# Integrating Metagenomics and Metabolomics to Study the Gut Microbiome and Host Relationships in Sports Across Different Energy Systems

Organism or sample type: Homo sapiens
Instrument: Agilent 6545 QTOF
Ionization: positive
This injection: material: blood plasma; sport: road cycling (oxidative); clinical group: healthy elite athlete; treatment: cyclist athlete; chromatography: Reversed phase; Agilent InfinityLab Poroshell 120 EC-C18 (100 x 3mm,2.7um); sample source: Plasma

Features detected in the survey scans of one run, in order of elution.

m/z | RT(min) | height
398.343 | 17.58 | 4.1e3
972.465 | 17.58 | 3.9e3
865.489 | 17.58 | 2.2e3
802.571 | 17.58 | 1.7e3
185.078 | 17.59 | 2.4e3
279.093 | 17.59 | 2.2e3
535.473 | 17.59 | 2.2e3
753.585 | 17.59 | 2.2e3
775.552 | 17.59 | 1.6e3
909.513 | 17.61 | 3.9e3
716.560 | 17.61 | 2.2e3
728.567 | 17.61 | 2.2e3
256.301 | 17.61 | 2.1e3
347.178 | 17.63 | 4.2e3
228.269 | 17.63 | 3.6e3
830.613 | 17.63 | 2.2e3
865.528 | 17.63 | 2.1e3
898.462 | 17.63 | 1.9e3
729.691 | 17.63 | 1.7e3
790.621 | 17.64 | 8.4e3
754.567 | 17.64 | 3.8e3
920.456 | 17.64 | 3.5e3
853.267 | 17.64 | 2.4e3
830.697 | 17.64 | 1.7e3
765.518 | 17.66 | 2.3e3
597.509 | 17.68 | 8.3e3
791.634 | 17.68 | 2.9e3
849.551 | 17.68 | 2.4e3
670.468 | 17.68 | 1.6e3
872.541 | 17.69 | 4.4e3
748.616 | 17.69 | 2.2e3
921.459 | 17.69 | 2.1e3
974.477 | 17.69 | 1.8e3
887.567 | 17.69 | 1.7e3
944.470 | 17.69 | 1.7e3
822.597 | 17.71 | 3.5e3
836.665 | 17.71 | 3.4e3
909.341 | 17.71 | 3.2e3
754.582 | 17.71 | 2.9e3
817.625 | 17.71 | 2.2e3
